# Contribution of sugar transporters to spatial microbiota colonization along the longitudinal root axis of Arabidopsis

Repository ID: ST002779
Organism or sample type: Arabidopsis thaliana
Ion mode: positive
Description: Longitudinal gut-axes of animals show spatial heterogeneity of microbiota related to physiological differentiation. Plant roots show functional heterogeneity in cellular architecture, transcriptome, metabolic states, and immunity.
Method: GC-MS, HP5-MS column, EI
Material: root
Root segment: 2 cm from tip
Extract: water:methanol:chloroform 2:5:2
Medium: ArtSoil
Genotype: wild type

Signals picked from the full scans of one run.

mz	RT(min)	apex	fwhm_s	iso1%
111.119	11.26	3.4e3	3	13
83.082	11.26	3.0e3	2	-
155.107	11.26	1.3e4	2	-
97.102	11.26	1.3e4	2	10
173.101	11.26	1.3e4	2	-
157.072	11.26	8.5e3	2	-
83.054	11.26	6.7e3	2	-
213.133	11.26	5.0e3	2	20
143.055	11.26	4.8e3	2	-
69.070	11.26	4.5e3	2	-
229.164	11.26	4.4e3	2	-
245.157	11.26	4.2e3	2	22
111.117	11.26	3.5e3	2	13
110.022	11.26	2.8e3	2	-
115.113	11.26	2.7e3	1	-
131.086	11.26	2.7e3	2	-
99.080	11.26	2.7e3	2	-
100.022	11.27	1.2e4	2	10
329.143	11.27	6.8e3	2	32
199.074	11.27	5.2e3	2	17
71.991	11.27	3.0e3	2	-
189.088	11.28	3.1e3	1	23
215.070	11.28	3.0e3	2	-
155.101	11.30	1.4e4	2	-
83.062	11.30	3.7e3	3	-
278.209	11.33	8.2e3	2	24
221.088	11.34	2.9e3	2	-
83.062	11.34	2.6e3	6	-
120.082	11.35	3.5e3	2	15
147.176	11.36	3.9e3	3	-
239.058	11.38	5.6e3	2	23
130.069	11.38	3.7e3	4	-
342.154	11.38	2.8e3	1	35
107.019	11.38	2.5e3	68	-
447.113	11.41	2.8e3	2	41
292.136	11.41	2.0e4	2	30
220.097	11.41	9.4e3	2	-
217.108	11.41	6.3e3	2	25
205.109	11.41	6.1e3	2	-
221.093	11.41	3.1e3	2	-
102.050	11.41	3.0e3	2	-
117.038	11.42	5.9e3	2	-
130.061	11.42	4.8e3	1	-
126.018	11.44	3.2e3	106	-
156.081	11.44	2.8e3	2	-
207.034	11.50	1.2e4	2	-
295.106	11.50	8.0e3	2	-
341.020	11.50	7.5e3	2	31
355.072	11.50	6.4e3	2	35
147.175	11.50	4.0e3	5	16
324.990	11.50	3.5e3	2	-
267.002	11.50	3.4e3	2	23
281.053	11.50	4.0e3	2	-
296.107	11.50	2.8e3	2	-
219.124	11.51	4.6e3	2	-
292.137	11.57	1.5e4	2	31
205.109	11.57	3.6e3	2	-
220.097	11.57	6.8e3	2	-
117.038	11.57	4.0e3	2	-
221.092	11.57	2.9e3	2	-
78.024	11.61	9.1e3	20	-
129.073	11.63	3.7e3	2	-
156.050	11.63	4.7e3	2	-
447.115	11.63	3.6e3	2	40
156.081	11.63	2.7e3	3	-
247.120	11.63	2.5e3	2	-
198.060	11.63	9.5e3	2	-
309.173	11.63	8.3e3	2	32
288.111	11.63	4.1e3	2	25
170.065	11.64	4.0e3	2	18
304.106	11.64	3.5e3	2	-
89.043	11.64	3.1e3	2	-
186.063	11.64	2.7e3	2	-
235.119	11.64	2.9e3	2	-
383.184	11.66	3.7e3	2	24
130.069	11.66	6.1e3	7	-
75.105	11.67	4.7e3	8	-
131.068	11.67	4.4e3	1	-
65.039	11.67	2.7e3	2	-
84.046	11.67	1.6e4	2	8
91.055	11.67	1.5e4	2	14
250.129	11.67	1.1e4	2	23
103.056	11.67	6.7e3	2	-
299.075	11.67	3.7e3	3	26
159.073	11.67	3.1e3	2	-
116.060	11.67	3.0e3	2	-
144.082	11.67	3.0e3	2	-
105.071	11.67	1.1e4	2	14
132.082	11.67	1.0e4	2	-
146.098	11.67	7.8e3	2	-
114.075	11.67	4.9e3	2	-
104.063	11.67	4.8e3	2	-
158.066	11.67	3.4e3	2	-
102.069	11.67	3.2e3	2	-
117.065	11.67	3.1e3	1	-
118.066	11.68	2.9e3	2	-
78.024	11.68	8.5e3	86	-
273.127	11.69	3.0e3	2	-
184.042	11.70	1.3e4	2	-
272.128	11.70	1.3e4	2	21
369.119	11.70	9.6e3	2	29
134.045	11.70	9.5e3	3	-
370.119	11.70	2.6e3	2	-
100.022	11.70	2.6e3	2	-
69.070	11.70	2.5e3	7	-
117.040	11.75	3.4e3	2	-
127.026	11.77	4.5e3	106	-
244.086	11.81	2.9e3	2	-
100.058	11.81	2.6e3	3	-
159.096	11.81	2.1e4	2	14
306.153	11.81	1.2e4	2	28
130.034	11.81	8.3e3	2	-
234.112	11.81	5.3e3	2	22
205.109	11.81	5.3e3	2	18
131.073	11.81	5.1e3	2	-
69.041	11.81	3.0e3	2	-
143.064	11.81	2.9e3	2	-
116.056	11.81	1.1e4	2	-
130.065	11.81	5.0e3	4	-
128.054	11.81	3.2e3	2	-
133.035	11.81	2.7e3	3	-
218.112	11.82	3.2e3	2	-
191.095	11.82	2.6e3	2	-
217.109	11.82	6.8e3	2	-
299.074	11.83	3.7e3	2	-
373.095	11.83	3.0e3	2	36
155.092	11.84	2.5e3	2	-
116.063	11.85	2.9e3	1	-
117.071	11.85	3.2e3	2	-
211.003	11.87	6.5e3	4	21
217.103	11.89	3.0e3	1	-
156.085	11.90	1.5e4	2	-
157.089	11.90	5.3e3	2	-
342.153	11.91	9.7e3	1	35
239.059	11.91	7.4e3	2	21
244.121	11.94	2.7e3	4	-
217.108	11.96	6.0e3	2	-
292.137	11.97	3.0e3	2	26
101.071	12.05	8.5e3	2	-
74.048	12.05	1.8e4	2	-
131.038	12.05	1.4e4	3	-
130.075	12.05	8.0e3	1	-
221.089	12.05	6.8e3	2	-
132.034	12.05	6.4e3	1	-
214.075	12.05	5.1e3	2	-
186.062	12.05	4.5e3	2	-
113.068	12.05	3.7e3	1	-
117.037	12.05	3.7e3	2	-
112.060	12.05	3.6e3	1	-
89.042	12.05	3.1e3	2	-
175.103	12.05	2.7e3	2	-
203.111	12.05	2.6e3	2	-
363.176	12.06	1.8e4	1	32
100.059	12.06	1.8e4	1	-
158.069	12.06	1.6e4	2	19
218.111	12.06	1.5e4	1	-
140.054	12.06	1.4e4	2	16
204.100	12.06	1.3e4	1	25
258.101	12.06	1.2e4	2	24
249.136	12.06	5.5e3	1	-
245.127	12.06	5.4e3	2	-
320.156	12.06	5.4e3	1	-
72.040	12.06	5.1e3	2	-
274.133	12.06	4.9e3	2	-
219.112	12.06	4.4e3	2	-
114.074	12.06	4.3e3	1	-
202.110	12.06	3.9e3	1	-
150.054	12.06	3.8e3	2	-
276.114	12.06	3.0e3	2	-
217.110	12.06	5.5e3	2	-
146.082	12.07	3.3e3	2	-
267.090	12.09	3.7e3	2	-
223.099	12.09	3.0e3	2	26
262.169	12.10	2.6e3	2	-
136.113	12.14	1.3e4	2	-
91.055	12.14	8.5e3	2	-
84.078	12.14	4.0e3	1	-
108.082	12.14	2.1e4	2	-
94.067	12.14	1.8e4	2	-
69.070	12.14	1.6e4	2	-
170.102	12.14	1.5e4	2	14
67.055	12.14	1.5e4	2	-
93.071	12.14	1.4e4	2	-
185.125	12.14	1.3e4	2	13
97.090	12.14	1.2e4	2	-
218.105	12.14	1.2e4	2	21
134.097	12.14	1.2e4	2	12
122.098	12.14	1.0e4	2	16
81.065	12.14	1.0e4	2	-
95.084	12.14	8.7e3	2	-
62.018	12.14	7.8e3	2	-
192.122	12.14	7.1e3	2	20
109.090	12.14	5.8e3	2	-
87.028	12.14	5.2e3	2	10
68.057	12.14	4.4e3	2	-
153.075	12.14	4.0e3	2	-
103.058	12.14	3.9e3	2	-
121.102	12.14	3.1e3	2	-
89.042	12.14	2.6e3	2	-
65.039	12.14	2.6e3	2	-
